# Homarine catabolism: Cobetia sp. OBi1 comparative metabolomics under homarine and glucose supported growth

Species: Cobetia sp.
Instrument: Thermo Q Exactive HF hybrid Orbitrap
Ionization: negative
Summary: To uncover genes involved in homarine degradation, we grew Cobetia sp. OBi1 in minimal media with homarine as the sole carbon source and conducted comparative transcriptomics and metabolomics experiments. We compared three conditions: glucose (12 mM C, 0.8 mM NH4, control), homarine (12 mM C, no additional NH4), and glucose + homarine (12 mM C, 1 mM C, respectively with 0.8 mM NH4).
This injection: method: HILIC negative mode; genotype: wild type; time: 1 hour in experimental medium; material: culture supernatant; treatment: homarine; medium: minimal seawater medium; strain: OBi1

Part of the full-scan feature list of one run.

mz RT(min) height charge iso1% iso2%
96.008 1.06 7.8e4 - - -
299.093 1.06 7.6e4 - - -
87.019 1.06 5.6e4 - - -
157.086 1.06 5.1e4 - - -
281.249 1.08 8.7e4 - - -
74.024 1.08 6.8e4 - - -
90.970 1.08 5.4e4 - - -
232.925 1.09 1.5e5 - - -
93.020 1.09 6.8e4 - - -
135.035 1.11 6.9e4 - - -
474.287 1.11 6.8e4 - - -
121.051 1.13 2.3e5 - - -
130.040 1.13 1.8e5 - - -
163.062 1.13 1.4e5 - - -
133.051 1.13 1.2e5 - - -
157.051 1.13 1.1e5 - - -
248.582 1.13 8.2e4 - - -
194.940 1.14 1.1e5 - - -
337.907 1.14 6.1e4 - - -
189.078 1.14 4.8e4 - - -
227.704 1.16 8.8e4 - - -
123.392 1.16 4.8e4 - - -
110.035 1.17 1.5e5 - - -
82.960 1.17 7.6e4 - - -
238.089 1.17 5.6e4 - - -
63.961 1.17 5.2e4 - - -
118.040 1.19 7.4e4 - - -
336.899 1.19 5.8e4 - - -
94.029 1.19 4.9e4 - - -
133.991 1.20 6.1e4 - - -
170.996 1.20 6.1e4 - - -
79.956 1.20 5.7e4 - - -
123.437 1.20 5.5e4 - - -
65.997 1.22 1.4e5 - - -
74.024 1.22 9.2e4 - - -
97.040 1.23 7.6e4 - - -
112.985 1.27 4.8e4 - - -
61.002 1.30 1.2e5 - - -
63.991 1.30 6.2e4 - - -
497.173 1.31 1.5e5 - - -
313.932 1.31 1.2e5 - - -
299.092 1.31 6.4e4 - - -
87.019 1.31 5.3e4 - - -
212.018 1.33 8.7e4 - - -
258.922 1.33 6.0e4 - - -
235.954 1.34 2.5e5 - - -
310.903 1.34 7.9e4 - - -
167.057 1.36 1.0e5 - - -
489.035 1.36 9.2e4 - - -
374.128 1.36 8.3e4 - - -
61.027 1.36 7.6e4 - - -
215.083 1.36 6.2e4 - - -
102.055 1.38 1.3e5 - - -
137.035 1.38 6.7e4 - - -
157.051 1.39 9.7e4 - - -
227.698 1.39 9.4e4 - - -
265.158 1.39 8.0e4 - - -
72.992 1.39 7.2e4 - - -
336.899 1.39 6.2e4 - - -
358.133 1.41 1.6e5 - - -
275.048 1.41 6.2e4 - - -
239.095 1.41 5.8e4 - - -
239.068 1.42 1.4e5 - - -
379.069 1.42 1.4e5 - - -
165.040 1.42 8.2e4 - - -
248.582 1.42 6.2e4 - - -
252.088 1.44 3.7e5 - - -
238.072 1.44 1.7e5 - - -
421.113 1.46 3.4e5 1 32 -
347.097 1.46 7.2e4 - - -
354.118 1.47 3.3e5 1 34 -
212.979 1.47 2.8e5 - - -
288.019 1.47 1.8e5 - - -
209.155 1.47 1.2e5 - - -
233.122 1.47 1.2e5 - - -
325.110 1.47 1.1e5 - - -
321.079 1.47 1.1e5 - - -
303.088 1.47 1.0e5 - - -
301.145 1.47 1.0e5 - - -
345.081 1.47 9.8e4 - - -
351.038 1.49 3.3e5 - - -
227.990 1.49 2.7e5 - - -
236.096 1.49 2.4e5 - - -
327.182 1.49 9.3e4 - - -
340.102 1.49 8.7e4 - - -
305.085 1.49 8.1e4 - - -
61.027 1.49 7.9e4 - - -
241.145 1.49 7.8e4 - - -
227.694 1.49 7.1e4 - - -
368.134 1.49 6.5e4 - - -
253.145 1.50 3.7e5 - - -
255.070 1.50 3.5e5 - - -
319.065 1.50 2.2e5 - - -
275.093 1.50 2.1e5 - - -
235.098 1.50 2.0e5 - - -
331.066 1.50 1.9e5 - - -
271.099 1.50 1.8e5 - - -
299.093 1.50 1.6e5 - - -
261.114 1.50 1.6e5 - - -
277.145 1.50 1.5e5 - - -
329.050 1.50 1.5e5 - - -
207.139 1.50 1.5e5 - - -
315.071 1.50 1.3e5 - - -
311.095 1.50 1.3e5 - - -
500.052 1.50 1.1e5 - - -
361.112 1.50 1.0e5 - - -
278.006 1.50 8.7e4 - - -
333.135 1.50 8.6e4 - - -
277.088 1.50 8.5e4 - - -
305.049 1.50 8.4e4 - - -
345.045 1.50 8.0e4 - - -
225.150 1.50 7.9e4 - - -
343.156 1.50 7.8e4 - - -
359.097 1.50 5.6e4 - - -
241.218 1.50 5.5e4 - - -
211.113 1.50 4.8e4 - - -
231.103 1.52 3.9e5 - - -
347.056 1.52 3.7e5 - - -
241.054 1.52 2.4e5 - - -
303.071 1.52 2.2e5 - - -
289.109 1.52 1.9e5 - - -
82.029 1.52 1.7e5 - - -
291.124 1.52 1.4e5 - - -
331.120 1.52 1.3e5 - - -
224.056 1.52 1.2e5 - - -
235.061 1.52 1.1e5 - - -
273.027 1.52 1.0e5 - - -
269.140 1.52 9.4e4 - - -
130.040 1.52 8.6e4 - - -
93.017 1.52 7.3e4 - - -
279.088 1.52 7.0e4 - - -
323.095 1.52 6.5e4 - - -
82.040 1.54 3.9e5 - - -
91.029 1.54 3.6e5 - - -
224.093 1.54 3.5e5 - - -
81.045 1.54 2.1e5 - - -
289.055 1.54 2.1e5 - - -
193.087 1.54 1.9e5 - - -
290.086 1.54 1.3e5 - - -
420.129 1.54 1.1e5 - - -
297.078 1.55 3.1e5 - - -
222.077 1.55 2.1e5 - - -
281.083 1.55 1.6e5 - - -
295.099 1.55 1.4e5 - - -
328.093 1.55 1.3e5 - - -
319.119 1.55 1.1e5 - - -
317.104 1.55 9.7e4 - - -
251.129 1.55 7.4e4 - - -
309.172 1.55 7.3e4 - - -
293.141 1.55 6.2e4 - - -
407.097 1.55 6.2e4 - - -
178.087 1.57 3.4e5 - - -
207.103 1.57 2.3e5 - - -
225.092 1.57 1.9e5 - - -
317.050 1.57 1.9e5 - - -
261.078 1.57 1.6e5 - - -
273.114 1.57 1.6e5 - - -
287.130 1.57 1.6e5 - - -
221.046 1.57 1.6e5 - - -
275.130 1.57 1.3e5 - - -
285.080 1.57 1.2e5 - - -
312.071 1.57 1.1e5 - - -
411.038 1.57 1.0e5 - - -
346.076 1.57 9.8e4 - - -
339.126 1.57 9.0e4 - - -
257.119 1.57 8.9e4 - - -
269.049 1.57 7.8e4 - - -
217.087 1.58 4.0e5 - - -
243.034 1.58 3.2e5 - - -
207.066 1.58 2.7e5 - - -
259.098 1.58 2.3e5 - - -
245.082 1.58 1.7e5 - - -
162.982 1.58 1.5e5 - - -
148.112 1.60 2.8e5 - - -
187.134 1.60 2.6e5 - - -
233.082 1.60 2.3e5 - - -
287.093 1.60 1.4e5 - - -
208.959 1.60 1.1e5 - - -
326.189 1.60 1.0e5 - - -
171.139 1.61 3.5e5 - - -
91.029 1.61 3.3e5 - - -
132.056 1.61 3.2e5 - - -
271.065 1.61 3.0e5 - - -
68.013 1.61 2.8e5 - - -
472.021 1.61 2.6e5 - - -
263.093 1.61 2.6e5 - - -
199.170 1.61 2.2e5 - - -
121.051 1.61 2.2e5 - - -
211.134 1.61 2.0e5 - - -
145.051 1.61 1.9e5 - - -
295.062 1.61 1.6e5 - - -
401.004 1.61 1.6e5 - - -
227.691 1.61 1.6e5 - - -
135.035 1.61 1.6e5 - - -
279.103 1.61 1.5e5 - - -
293.084 1.61 1.4e5 - - -
255.103 1.61 1.3e5 - - -
291.089 1.61 1.3e5 - - -
283.630 1.61 1.3e5 - - -
309.078 1.61 8.6e4 - - -
